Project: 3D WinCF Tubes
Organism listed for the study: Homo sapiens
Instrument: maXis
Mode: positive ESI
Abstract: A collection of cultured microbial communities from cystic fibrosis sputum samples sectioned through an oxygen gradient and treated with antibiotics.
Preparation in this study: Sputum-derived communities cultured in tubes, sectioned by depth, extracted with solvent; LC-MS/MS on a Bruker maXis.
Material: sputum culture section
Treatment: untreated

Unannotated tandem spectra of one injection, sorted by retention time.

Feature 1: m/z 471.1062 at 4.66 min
ProductMz: 81.0692; 153.1173; 163.0871; 179.1031; 186.9940; 202.1060; 213.9316; 216.1267; 224.2086; 225.0070; 247.0464; 247.0861; 248.0493; 265.0568; 273.0915; 276.9916; 285.1904; 293.1649; 295.1868; 303.0081; 306.0227; 318.0210; 325.2368; 328.1292; 353.8689; 357.8929; 363.1735; 387.1041
Height: 8; 6; 11; 6; 6; 7; 8; 6; 7; 7; 100; 5; 13; 11; 6; 6; 7; 7; 5; 7; 8; 8; 6; 7; 6; 7; 7; 7

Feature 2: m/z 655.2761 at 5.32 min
ProductMz: 135.0017; 162.0502; 171.0935; 182.0200; 201.1119; 227.7766; 302.8314; 336.9413; 345.6671; 375.1547; 380.9719; 409.1958; 482.8213; 489.4308; 493.8077; 500.9945; 518.9644; 538.2789; 549.0928; 553.9622; 561.9872; 577.1544; 586.0668; 596.2681; 599.3079; 629.8555; 646.1289; 655.2731
Height: 8; 8; 7; 5; 6; 6; 5; 6; 10; 7; 8; 5; 5; 7; 8; 5; 5; 6; 8; 8; 5; 5; 7; 5; 5; 6; 6; 100

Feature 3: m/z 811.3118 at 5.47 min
ProductMz: 184.0804; 218.9502; 229.2493; 344.1169; 364.9676; 392.7331; 409.1683; 410.1578; 425.1354; 426.1345; 427.1397; 428.1358; 428.1706; 445.1935; 467.3492; 467.9037; 468.7469; 521.1681; 539.2438; 552.1721; 568.7659; 604.9327; 635.6467; 639.9492; 658.3751; 666.8645; 713.1075; 763.4086
Height: 5; 7; 7; 6; 6; 4; 8; 5; 100; 41; 13; 5; 5; 8; 6; 7; 5; 5; 6; 6; 5; 5; 7; 5; 6; 5; 6; 5

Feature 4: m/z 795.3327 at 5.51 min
ProductMz: 105.0668; 176.9730; 183.0917; 184.0693; 219.1057; 221.0436; 222.2244; 326.9920; 334.9847; 394.8868; 396.1915; 409.1612; 410.1633; 411.1712; 446.1165; 456.7602; 475.2205; 492.8718; 499.1468; 526.6918; 551.0092; 559.8451; 663.2652; 687.4417; 698.6462; 704.3537; 706.1223; 710.0738
Height: 16; 15; 14; 11; 10; 11; 9; 10; 12; 8; 13; 100; 28; 26; 16; 9; 9; 11; 9; 9; 8; 9; 10; 9; 8; 10; 11; 13

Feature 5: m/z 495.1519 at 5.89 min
ProductMz: 111.0864; 119.0859; 157.0757; 161.0117; 225.0186; 239.1171; 245.1397; 250.2078; 295.0838; 303.1218; 307.0803; 355.1222; 377.2944; 383.1165; 387.8822; 403.1978; 407.0109; 426.1526; 437.1923; 437.2424; 437.2923; 438.2003; 439.2001; 453.1563; 453.2021; 461.3640; 471.0559; 472.1740
Height: 9; 7; 8; 7; 10; 9; 9; 8; 7; 7; 8; 7; 9; 8; 10; 8; 8; 7; 100; 8; 8; 19; 7; 7; 6; 7; 7; 7

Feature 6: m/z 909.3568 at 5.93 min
ProductMz: 83.0102; 135.0826; 162.0744; 261.0617; 272.1525; 325.7708; 355.2835; 368.7520; 383.0973; 415.2621; 434.8848; 437.1930; 437.2836; 438.1967; 439.1916; 440.4910; 471.1747; 490.1399; 491.1367; 492.1419; 493.1346; 495.1515; 497.1478; 499.1657; 575.5413; 577.5146; 578.5068; 737.2495
Height: 4; 5; 6; 5; 4; 5; 4; 4; 4; 5; 4; 100; 5; 33; 4; 4; 4; 6; 13; 11; 8; 16; 8; 20; 4; 6; 5; 5

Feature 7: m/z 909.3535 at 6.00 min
ProductMz: 136.0869; 162.0794; 196.9915; 217.0886; 283.0149; 314.2768; 435.1244; 436.7597; 437.1945; 438.0236; 438.1944; 439.1976; 447.1994; 475.1760; 489.1359; 491.1380; 493.1619; 496.1552; 497.1384; 497.8747; 499.1632; 500.1557; 520.0199; 539.0575; 551.1152; 684.7064; 726.9905; 804.9929
Height: 11; 12; 8; 9; 12; 12; 10; 9; 100; 9; 40; 10; 9; 9; 9; 11; 12; 14; 11; 10; 9; 9; 9; 9; 11; 10; 11; 11

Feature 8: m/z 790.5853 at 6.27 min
ProductMz: 97.0620; 117.0895; 118.0866; 136.0753; 160.9736; 168.0025; 170.2206; 175.1317; 176.1327; 184.0340; 184.0721; 186.0703; 233.1724; 291.2133; 297.1291; 349.2553; 351.2587; 421.2580; 465.3340; 541.9924; 605.5572; 606.5442; 629.3055; 644.0070; 697.0325; 699.4541; 756.5014; 775.5712
Height: 13; 52; 14; 15; 11; 14; 16; 48; 12; 11; 100; 15; 16; 12; 13; 14; 11; 11; 11; 12; 18; 12; 11; 12; 11; 13; 12; 14

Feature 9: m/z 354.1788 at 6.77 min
ProductMz: 63.0950; 71.0716; 85.0310; 89.1042; 95.0849; 97.0974; 111.1136; 120.9599; 122.0995; 137.1303; 139.1068; 163.1578; 184.0713; 189.0516; 193.1324; 211.1143; 243.1082; 254.9975; 256.2530; 264.2700; 265.2745; 266.2551; 295.1110; 312.2469; 319.1341; 336.3240; 337.3278; 352.3151
Height: 13; 12; 14; 12; 25; 13; 16; 11; 11; 12; 13; 13; 21; 14; 17; 14; 15; 11; 14; 22; 13; 12; 12; 11; 12; 100; 23; 11

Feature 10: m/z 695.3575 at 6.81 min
ProductMz: 129.0650; 147.1205; 176.0668; 181.1544; 184.0705; 251.0513; 252.0505; 265.2633; 269.1335; 292.1133; 303.1907; 311.2605; 321.1118; 357.2942; 402.7465; 419.2368; 456.0840; 495.8676; 499.2243; 525.2266; 526.2335; 527.2265; 538.2549; 550.4856; 552.5045; 674.0433; 693.4055; 695.3541
Height: 10; 10; 10; 9; 11; 17; 9; 11; 8; 12; 10; 10; 8; 9; 8; 9; 8; 9; 10; 100; 34; 9; 8; 10; 8; 8; 8; 22

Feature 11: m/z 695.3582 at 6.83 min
ProductMz: 104.0543; 138.0537; 146.1624; 151.1480; 163.1095; 177.0187; 201.0299; 215.1337; 220.8777; 260.8783; 279.0295; 283.2861; 310.3073; 365.2783; 379.1731; 525.2283; 525.3049; 526.2268; 527.2286; 531.2493; 541.2247; 545.2094; 550.4874; 551.4996; 552.4955; 555.5112; 580.3435; 695.3609
Height: 11; 13; 10; 11; 12; 20; 15; 10; 11; 13; 12; 10; 11; 14; 15; 100; 15; 47; 18; 10; 10; 10; 11; 19; 11; 10; 14; 33

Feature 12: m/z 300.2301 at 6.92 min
ProductMz: 107.8500; 113.9499; 117.0521; 121.0998; 130.0766; 142.0744; 146.0567; 147.0627; 159.0668; 160.0694; 161.0872; 166.8502; 168.0825; 172.0722; 173.0803; 183.0632; 184.0710; 185.0823; 186.0623; 186.0924; 187.0936; 199.0954; 200.1233; 240.2680; 241.2736; 257.1862; 298.2138; 300.2292
Height: 6; 5; 5; 7; 10; 6; 5; 7; 38; 26; 6; 7; 11; 65; 6; 10; 21; 18; 6; 10; 7; 5; 6; 5; 6; 5; 15; 100

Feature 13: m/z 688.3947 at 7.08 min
ProductMz: 95.0902; 103.0953; 140.0695; 158.9999; 184.0672; 202.1024; 275.1051; 311.2501; 313.9741; 315.1046; 316.1017; 333.1210; 357.1929; 395.2762; 396.2771; 420.7934; 430.2784; 503.2469; 529.1163; 541.3347; 547.4758; 549.4849; 550.4822; 550.5419; 551.4985; 557.2368; 684.4054; 688.3970
Height: 27; 22; 17; 17; 42; 19; 17; 18; 19; 100; 29; 21; 27; 77; 29; 23; 19; 30; 22; 22; 23; 21; 22; 19; 17; 18; 17; 94

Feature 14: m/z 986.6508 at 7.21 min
ProductMz: 54.9235; 155.0046; 180.0325; 232.0990; 257.9168; 310.3081; 318.7616; 341.3009; 341.3523; 341.3780; 342.3105; 351.7212; 366.1946; 421.2665; 428.9722; 459.7426; 461.7097; 464.3121; 465.3030; 465.3463; 466.3216; 480.2987; 482.3238; 483.3265; 484.3293; 584.3156; 640.1842; 942.6958
Height: 4; 5; 4; 5; 4; 8; 4; 41; 4; 4; 20; 4; 4; 9; 4; 4; 4; 27; 10; 9; 5; 3; 100; 30; 6; 4; 4; 4

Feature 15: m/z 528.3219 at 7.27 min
ProductMz: 104.1051; 121.0605; 125.0030; 127.0336; 140.0721; 163.0232; 169.0426; 184.0703; 184.1040; 185.0767; 186.0759; 187.0576; 211.1284; 212.1284; 240.1047; 341.3059; 342.1975; 357.1883; 358.1891; 359.1839; 381.2596; 382.2653; 507.3618; 525.3783; 526.2850; 526.3766; 526.7776; 528.3193
Height: 6; 6; 7; 6; 6; 7; 12; 59; 7; 12; 12; 24; 100; 24; 7; 7; 9; 42; 15; 9; 53; 17; 11; 11; 9; 9; 7; 41

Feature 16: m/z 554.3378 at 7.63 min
ProductMz: 127.0585; 129.1014; 149.1264; 153.1245; 169.0455; 171.0025; 191.0936; 202.1055; 211.1291; 212.1295; 227.2098; 237.1447; 255.1089; 259.9804; 299.8050; 321.2406; 329.1956; 357.1894; 358.1915; 358.2611; 359.1911; 369.3320; 382.3350; 389.2774; 407.2752; 408.2750; 449.2962; 554.3402
Height: 7; 8; 7; 7; 7; 7; 6; 8; 70; 7; 7; 8; 8; 6; 7; 6; 7; 71; 6; 6; 8; 7; 7; 7; 100; 18; 6; 38

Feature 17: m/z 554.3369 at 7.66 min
ProductMz: 85.0915; 137.1350; 169.0434; 187.0571; 202.9994; 211.1288; 212.1386; 229.1435; 269.2641; 271.1104; 284.7067; 305.2089; 313.3053; 321.1620; 324.3190; 325.1215; 357.1855; 357.2870; 358.1833; 359.1871; 370.3415; 407.2742; 408.2825; 409.2817; 425.3485; 435.1747; 473.3540; 554.3389
Height: 19; 15; 13; 16; 11; 59; 14; 12; 13; 12; 20; 13; 15; 13; 12; 11; 88; 14; 18; 13; 13; 84; 43; 12; 12; 12; 13; 100

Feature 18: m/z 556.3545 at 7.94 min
ProductMz: 84.0842; 89.0537; 126.0522; 129.0879; 131.0672; 169.0473; 187.0536; 211.1306; 212.1300; 239.1617; 285.2271; 288.0746; 293.2018; 320.9985; 357.1889; 358.1909; 365.2409; 369.3294; 371.1993; 385.2215; 409.2918; 410.2957; 410.3468; 459.3427; 494.2662; 495.2844; 531.0027; 556.3526
Height: 16; 16; 15; 17; 15; 32; 41; 57; 22; 52; 14; 16; 14; 14; 100; 33; 14; 14; 18; 33; 84; 42; 16; 16; 14; 14; 14; 87

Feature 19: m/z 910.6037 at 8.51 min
ProductMz: 131.1149; 162.0746; 163.0792; 184.0688; 268.0879; 272.2639; 276.1568; 277.1534; 311.1872; 311.2539; 313.2702; 319.2199; 344.0980; 360.1448; 553.2318; 553.4988; 573.4922; 575.6127; 577.5200; 577.6011; 578.0142; 578.5147; 579.5291; 706.3066; 740.5292; 763.5010; 810.5709; 910.6104
Height: 17; 31; 24; 13; 13; 14; 28; 13; 15; 14; 13; 15; 12; 15; 14; 14; 13; 13; 100; 15; 16; 55; 12; 13; 30; 19; 14; 13

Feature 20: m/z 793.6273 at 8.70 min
ProductMz: 86.0938; 95.0863; 125.9561; 138.0514; 149.0850; 180.0965; 184.0718; 185.0721; 186.0758; 207.1539; 220.1652; 221.1734; 222.1759; 236.1594; 237.1629; 250.1754; 251.1800; 253.0047; 266.1697; 267.1734; 363.2992; 406.2872; 408.3068; 605.5508; 606.5481; 613.4711; 789.6237; 790.6151
Height: 10; 8; 5; 5; 5; 5; 100; 12; 5; 6; 6; 23; 11; 10; 5; 52; 7; 5; 26; 8; 7; 13; 8; 19; 9; 8; 8; 7

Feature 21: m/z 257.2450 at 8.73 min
ProductMz: 93.0556; 109.0217; 115.0518; 119.0348; 121.1260; 130.0644; 132.0748; 133.0501; 146.0568; 147.0642; 148.1930; 158.0587; 172.0843; 173.0725; 175.0605; 176.0720; 186.0518; 188.0678; 188.1015; 189.0776; 197.0836; 200.1119; 205.7559; 214.1121; 217.1355; 237.1045; 244.1289; 245.1331
Height: 7; 6; 7; 8; 8; 8; 6; 6; 33; 25; 5; 9; 7; 6; 100; 6; 12; 18; 5; 6; 6; 7; 6; 11; 7; 5; 6; 6

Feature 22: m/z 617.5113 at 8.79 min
ProductMz: 84.1024; 117.0846; 122.0580; 133.0800; 191.1075; 205.1153; 221.1767; 230.0958; 230.1380; 230.2737; 232.0627; 233.0591; 236.1632; 252.2784; 261.1679; 267.2096; 271.2286; 313.2697; 315.2758; 338.2418; 368.3019; 435.2956; 459.2662; 579.5311; 614.4797; 615.4509; 615.5852; 617.5123
Height: 8; 7; 7; 7; 7; 7; 7; 8; 8; 6; 7; 9; 9; 7; 6; 7; 12; 10; 7; 7; 9; 7; 6; 7; 7; 7; 7; 100

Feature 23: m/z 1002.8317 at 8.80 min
ProductMz: 94.0252; 164.1091; 178.1466; 191.1437; 192.1362; 206.1537; 220.1645; 221.1739; 222.1779; 223.2263; 236.1594; 237.1620; 250.1763; 251.1802; 264.1566; 264.2676; 266.1730; 267.1746; 294.1658; 295.1662; 314.1473; 362.3017; 408.3053; 409.3100; 410.3094; 617.5085; 618.5184; 762.7109
Height: 11; 13; 13; 22; 11; 13; 55; 100; 22; 11; 92; 15; 96; 31; 11; 12; 54; 20; 18; 13; 11; 54; 60; 32; 12; 71; 44; 12

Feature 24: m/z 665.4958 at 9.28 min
ProductMz: 109.1017; 115.0839; 123.0790; 150.1306; 156.1070; 184.0654; 203.1240; 230.1467; 240.2404; 252.2612; 264.2682; 265.2991; 287.2549; 291.2681; 311.2979; 357.1629; 369.3457; 409.2712; 495.2631; 496.2685; 504.5080; 520.5067; 521.5114; 523.4740; 551.3286; 552.3392; 608.3838; 665.4952
Height: 9; 11; 10; 12; 19; 10; 12; 11; 10; 9; 14; 11; 9; 9; 9; 10; 10; 9; 23; 11; 12; 10; 16; 16; 11; 10; 9; 100

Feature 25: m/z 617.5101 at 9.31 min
ProductMz: 80.9458; 87.0428; 95.0815; 101.0679; 106.0636; 119.0806; 145.0927; 171.1455; 173.1304; 175.1477; 180.1127; 180.1394; 181.1574; 184.0690; 259.2758; 264.2733; 266.1707; 286.1808; 288.1960; 297.2531; 305.0217; 313.2748; 319.3018; 545.4191; 548.8601; 557.4817; 615.5776; 617.5076
Height: 17; 13; 19; 10; 9; 11; 10; 11; 11; 10; 10; 10; 9; 9; 12; 10; 10; 11; 10; 11; 9; 11; 10; 10; 11; 10; 22; 100

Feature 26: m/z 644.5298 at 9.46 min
ProductMz: 142.1550; 147.0868; 155.1060; 185.1334; 203.0701; 205.0864; 221.0787; 227.2336; 228.7735; 258.1882; 261.1642; 263.2308; 264.2643; 269.2216; 311.2606; 319.2338; 321.1440; 325.2862; 335.2207; 362.3359; 457.8265; 549.5534; 623.4501; 632.7417; 641.3315; 641.5079; 642.5168; 644.5338
Height: 7; 7; 7; 8; 9; 9; 7; 8; 9; 7; 7; 13; 13; 7; 8; 11; 7; 7; 9; 8; 8; 8; 7; 7; 7; 14; 12; 100

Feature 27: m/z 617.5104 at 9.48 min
ProductMz: 83.0573; 114.1347; 115.0839; 133.0844; 135.0779; 161.1252; 166.1696; 175.1344; 181.1144; 205.1349; 243.2881; 272.1752; 293.2971; 308.2588; 313.2701; 329.2473; 336.2261; 341.3120; 365.3583; 384.3080; 413.2145; 415.2658; 431.3885; 519.3988; 614.5676; 615.4866; 615.5775; 617.5127
Height: 11; 7; 12; 9; 7; 7; 11; 8; 7; 10; 8; 8; 8; 9; 8; 10; 7; 8; 7; 9; 10; 10; 7; 7; 7; 11; 20; 100

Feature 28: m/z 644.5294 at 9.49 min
ProductMz: 114.1368; 123.1121; 124.0956; 149.1263; 181.1545; 185.0793; 193.0938; 207.0785; 233.1117; 260.0443; 266.2747; 269.2282; 317.3224; 318.2544; 327.2962; 335.3009; 339.2255; 339.2931; 352.3106; 484.4782; 487.5543; 544.4255; 584.3591; 593.9321; 623.5695; 642.4543; 642.4678; 644.5274
Height: 12; 9; 11; 9; 10; 9; 12; 13; 9; 9; 11; 9; 10; 9; 11; 9; 9; 9; 11; 9; 10; 9; 10; 9; 11; 11; 9; 100

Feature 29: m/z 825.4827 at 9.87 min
ProductMz: 102.0884; 104.1056; 146.9816; 151.1430; 166.1241; 184.0712; 197.0723; 204.9012; 230.9100; 264.2647; 265.2793; 282.2762; 305.9795; 307.0171; 394.2421; 484.3852; 496.1506; 525.2452; 618.6144; 627.5811; 645.5212; 707.5950; 762.5061; 767.5201; 806.5671; 809.5961; 809.6526; 810.7560
Height: 24; 14; 10; 12; 11; 92; 11; 15; 13; 17; 10; 11; 100; 14; 13; 16; 13; 12; 11; 11; 14; 17; 30; 10; 10; 12; 11; 12

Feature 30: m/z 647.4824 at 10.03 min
ProductMz: 113.0922; 124.0868; 135.1195; 137.0664; 163.1503; 192.1393; 229.1436; 238.2818; 265.2669; 269.2186; 284.2877; 314.2743; 335.2267; 337.2331; 349.2837; 365.2255; 455.3632; 457.4144; 473.4710; 476.3693; 526.5272; 565.0260; 603.4709; 644.5289; 645.4741; 645.5203; 645.6083; 647.4866
Height: 10; 9; 7; 8; 10; 8; 7; 7; 7; 7; 8; 8; 11; 7; 7; 7; 7; 7; 7; 9; 9; 12; 8; 17; 18; 19; 9; 100

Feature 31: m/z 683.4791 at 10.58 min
ProductMz: 103.0687; 115.0770; 119.0821; 121.0994; 177.0885; 177.1097; 214.1194; 275.0711; 340.3596; 341.2923; 341.3804; 361.2721; 366.3073; 385.2618; 427.2759; 495.2597; 497.2658; 551.3325; 615.4926; 616.4989; 617.5142; 618.5085; 647.4022; 647.4453; 647.5566; 648.4203; 664.6345; 680.5302
Height: 9; 15; 9; 11; 11; 10; 10; 10; 16; 9; 9; 10; 10; 10; 9; 17; 10; 22; 100; 38; 43; 20; 12; 10; 10; 9; 11; 11

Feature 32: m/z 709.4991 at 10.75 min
ProductMz: 81.0727; 85.1025; 87.1021; 90.9737; 95.0844; 111.8946; 131.0648; 184.0715; 185.0753; 237.1110; 297.7261; 495.2531; 549.4871; 561.4027; 564.4968; 571.4661; 622.5427; 624.0266; 641.5114; 642.5173; 643.5320; 644.5313; 646.9930; 659.5479; 661.5047; 664.4608; 707.5009; 707.5593
Height: 8; 16; 11; 8; 20; 13; 9; 17; 10; 8; 9; 10; 12; 9; 9; 8; 9; 8; 100; 18; 45; 9; 8; 8; 8; 8; 17; 10

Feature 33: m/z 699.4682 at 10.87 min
ProductMz: 80.9436; 123.1141; 125.1361; 133.1024; 137.1289; 168.1697; 184.0716; 210.1299; 222.1109; 226.2183; 248.1767; 264.2665; 285.2630; 304.0596; 309.2325; 311.2178; 370.3748; 373.3458; 417.2358; 424.2779; 520.5267; 521.5078; 640.9776; 641.5053; 643.5218; 662.4417; 695.5835; 695.6359
Height: 11; 8; 8; 10; 11; 8; 100; 9; 8; 10; 9; 30; 8; 9; 9; 11; 9; 11; 13; 9; 9; 12; 9; 10; 13; 10; 9; 10

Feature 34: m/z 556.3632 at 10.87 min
ProductMz: 94.0287; 127.1500; 133.0840; 149.0434; 151.0768; 158.9694; 208.1147; 240.1596; 266.2851; 267.1505; 271.2831; 288.2118; 292.2452; 293.1329; 297.3342; 311.3230; 312.2989; 314.1812; 315.2003; 329.2052; 416.3558; 417.3526; 458.4012; 486.5264; 537.4286; 539.5460; 553.4736; 554.5550
Height: 65; 100; 75; 53; 51; 65; 50; 81; 61; 57; 54; 65; 55; 59; 77; 54; 54; 50; 47; 58; 67; 55; 72; 58; 62; 57; 64; 58

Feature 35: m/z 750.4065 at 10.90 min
ProductMz: 86.0921; 87.0521; 103.0712; 142.9479; 157.1181; 164.0040; 179.9819; 184.0690; 309.3000; 365.2711; 375.1969; 468.2989; 479.3548; 563.5150; 609.4533; 615.5037; 615.5166; 617.5656; 689.0894; 709.3828; 709.6868; 710.3867; 710.4676; 710.7675; 711.3801; 712.3799; 746.8505; 748.5101
Height: 12; 13; 14; 10; 15; 12; 12; 23; 11; 10; 11; 11; 10; 12; 12; 15; 12; 11; 10; 100; 13; 52; 14; 12; 67; 27; 11; 12

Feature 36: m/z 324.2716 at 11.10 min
ProductMz: 80.8972; 99.0107; 107.0792; 109.0590; 131.0851; 155.0663; 196.1108; 206.9380; 209.1171; 226.1259; 237.1136; 242.1388; 252.2619; 278.2196; 282.2362; 295.1552; 308.2200; 324.2711
Height: 5; 6; 5; 6; 5; 7; 7; 4; 3; 7; 9; 5; 7; 5; 6; 5; 4; 100

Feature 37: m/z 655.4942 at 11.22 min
ProductMz: 124.0319; 131.0334; 153.1077; 165.1195; 227.1236; 233.1763; 252.1558; 260.1671; 262.2265; 278.2177; 288.1158; 311.3004; 317.2138; 318.2013; 323.2256; 341.2985; 345.2358; 375.2674; 385.2647; 399.2531; 401.2695; 582.3686; 588.5379; 589.5337; 598.5565; 653.4277; 653.5926; 655.4889
Height: 12; 16; 13; 12; 14; 14; 12; 14; 16; 16; 12; 12; 11; 12; 17; 14; 14; 12; 12; 12; 12; 14; 11; 11; 12; 13; 11; 100

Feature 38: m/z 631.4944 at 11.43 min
ProductMz: 81.0695; 90.9779; 149.1393; 185.1372; 240.2355; 249.1067; 263.1259; 281.0504; 285.1915; 311.2519; 313.2717; 314.2930; 319.2470; 339.2823; 351.0562; 355.0803; 360.3202; 375.2565; 505.3177; 576.5112; 577.5170; 588.3239; 593.5042; 628.4772; 629.3794; 629.4692; 629.5392; 631.4941
Height: 21; 13; 12; 11; 14; 10; 16; 12; 14; 12; 22; 13; 14; 11; 11; 11; 13; 11; 13; 19; 13; 14; 11; 13; 24; 20; 15; 100

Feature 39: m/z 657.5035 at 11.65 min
ProductMz: 86.0918; 89.0590; 182.0917; 190.0282; 192.0587; 195.1345; 205.1372; 216.9242; 218.9168; 265.2725; 273.2578; 319.2235; 337.2705; 338.2695; 339.2794; 367.3319; 371.1710; 381.2538; 385.2271; 399.3160; 430.9703; 475.4049; 495.1807; 618.5690; 654.3588; 655.4705; 655.5798; 657.5046
Height: 15; 12; 15; 16; 11; 12; 18; 12; 12; 11; 12; 34; 14; 22; 18; 15; 13; 17; 13; 12; 12; 13; 12; 12; 11; 13; 22; 100

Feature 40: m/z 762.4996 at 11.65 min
ProductMz: 85.0967; 87.0388; 99.0738; 101.0680; 106.9638; 117.0893; 125.0805; 133.0038; 184.0730; 185.0896; 185.9890; 186.0754; 218.9168; 219.1434; 299.0747; 327.2202; 377.2160; 420.7433; 457.2938; 458.2551; 480.2483; 506.2515; 575.4994; 641.5135; 713.2422; 759.5941; 760.4808; 762.5023
Height: 15; 19; 20; 23; 15; 20; 15; 16; 49; 17; 14; 23; 17; 15; 15; 15; 13; 14; 15; 14; 17; 16; 26; 16; 14; 19; 59; 100

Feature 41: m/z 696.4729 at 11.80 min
ProductMz: 131.0371; 140.0671; 176.1508; 181.0791; 181.1300; 215.1594; 263.2366; 280.2955; 282.2726; 334.1289; 363.1605; 368.3673; 370.3634; 455.1924; 457.2047; 475.2967; 511.2595; 513.2614; 523.4420; 567.3245; 568.3237; 597.4870; 623.3813; 623.4686; 624.3878; 625.3789; 645.3658; 694.6282
Height: 14; 16; 15; 14; 16; 14; 16; 17; 16; 18; 15; 17; 14; 47; 14; 19; 32; 20; 16; 63; 69; 18; 100; 17; 33; 22; 26; 34

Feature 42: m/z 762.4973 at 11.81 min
ProductMz: 164.0087; 174.1487; 183.0561; 184.0725; 185.0680; 185.9887; 233.1657; 237.2021; 239.1103; 241.0631; 256.1760; 293.2419; 320.2249; 437.2037; 439.2262; 442.3397; 446.1190; 464.4036; 499.3033; 576.4969; 644.5157; 645.5255; 758.6287; 759.4119; 759.5724; 760.4832; 760.7382; 762.4974
Height: 17; 18; 19; 100; 15; 15; 15; 16; 19; 17; 20; 18; 16; 20; 18; 15; 15; 17; 15; 16; 18; 15; 23; 15; 19; 40; 20; 44

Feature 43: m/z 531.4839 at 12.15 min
ProductMz: 90.9788; 132.9857; 147.1181; 149.0801; 152.0782; 210.1074; 211.0998; 227.0568; 265.1404; 271.1528; 275.1842; 330.2131; 331.2145; 335.2898; 375.3891; 382.2451; 386.2471; 393.1775; 411.3818; 414.8404; 463.2444; 474.9944; 485.2261; 486.4355; 491.0368; 512.5259; 529.5523; 531.4844
Height: 12; 12; 16; 10; 10; 13; 9; 9; 8; 12; 13; 9; 9; 13; 9; 9; 9; 12; 15; 8; 10; 11; 14; 8; 8; 12; 12; 100

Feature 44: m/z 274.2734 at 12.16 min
ProductMz: 106.0409; 108.0731; 130.0743; 132.0406; 133.0706; 136.8464; 145.0614; 147.0633; 148.0878; 149.0826; 151.1065; 161.0847; 172.0776; 174.0993; 175.0608; 178.0483; 186.0515; 188.0731; 189.0831; 200.0714; 202.0755; 202.1420; 213.1091; 214.0972; 230.1361; 256.2720; 257.1352; 272.2046
Height: 8; 10; 9; 8; 11; 12; 10; 29; 22; 9; 9; 10; 17; 7; 100; 7; 10; 9; 8; 9; 13; 8; 7; 10; 27; 7; 8; 10

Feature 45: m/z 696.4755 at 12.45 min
ProductMz: 85.1008; 119.0979; 213.1471; 226.9493; 231.2370; 256.9731; 258.1631; 264.2675; 291.2210; 309.2722; 311.2979; 339.2881; 354.0108; 369.3503; 421.3284; 544.4910; 560.5016; 560.6517; 561.3607; 561.5035; 562.5162; 597.4844; 599.4881; 646.5486; 685.3793; 693.5430; 693.6243; 694.6263
Height: 6; 8; 6; 8; 7; 6; 9; 11; 6; 6; 7; 9; 6; 17; 8; 6; 100; 6; 6; 50; 17; 8; 6; 6; 7; 6; 7; 7

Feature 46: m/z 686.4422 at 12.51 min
ProductMz: 120.9704; 144.0785; 147.0019; 157.1224; 161.0741; 193.0765; 197.1138; 239.2299; 253.1303; 254.2385; 280.2626; 305.0724; 308.1634; 323.3626; 337.2208; 459.2809; 482.2950; 539.8453; 549.4858; 560.4946; 561.0095; 561.5059; 567.4456; 600.4980; 615.4762; 616.5677; 617.5158; 619.5347
Height: 13; 15; 9; 12; 11; 10; 11; 9; 11; 12; 10; 9; 11; 11; 12; 10; 10; 10; 21; 100; 13; 17; 12; 9; 12; 9; 10; 18

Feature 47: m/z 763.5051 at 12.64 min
ProductMz: 101.0688; 117.0858; 157.1270; 162.0162; 163.1518; 164.0035; 167.9733; 174.1507; 184.0727; 185.9843; 190.0221; 195.0006; 211.0928; 226.9467; 229.8920; 279.1574; 348.1974; 467.3680; 489.4958; 520.3429; 529.8635; 625.5150; 705.4147; 760.4754; 760.5748; 761.4783; 761.5710; 763.5024
Height: 50; 46; 44; 45; 34; 41; 41; 34; 82; 64; 49; 44; 53; 58; 41; 35; 37; 42; 43; 39; 38; 34; 45; 43; 48; 55; 81; 100

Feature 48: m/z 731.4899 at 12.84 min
ProductMz: 133.0861; 135.1119; 163.1469; 184.0696; 279.2675; 344.3507; 382.2125; 408.8318; 468.0899; 486.3369; 487.3210; 589.5128; 590.5239; 590.5671; 592.4962; 617.5071; 617.5400; 657.3002; 667.5230; 685.4327; 686.4359; 686.5330; 686.9323; 687.4392; 688.4435; 689.4490; 727.4616; 728.4690
Height: 4; 4; 4; 4; 4; 4; 4; 4; 4; 4; 4; 5; 4; 4; 7; 5; 7; 4; 4; 6; 86; 3; 3; 100; 34; 5; 8; 4

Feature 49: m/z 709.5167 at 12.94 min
ProductMz: 94.0234; 120.9646; 153.1248; 164.0060; 177.1664; 184.0732; 439.2086; 440.2206; 495.2664; 496.2869; 511.5782; 549.4886; 551.3270; 551.3879; 552.3298; 553.3386; 571.4725; 572.4785; 607.3954; 608.3975; 609.3975; 643.5312; 644.5526; 663.4559; 664.4561; 669.4485; 706.4631; 707.4938
Height: 18; 22; 14; 14; 15; 34; 13; 17; 57; 24; 14; 30; 100; 15; 28; 17; 15; 13; 56; 36; 18; 20; 26; 39; 67; 16; 16; 20
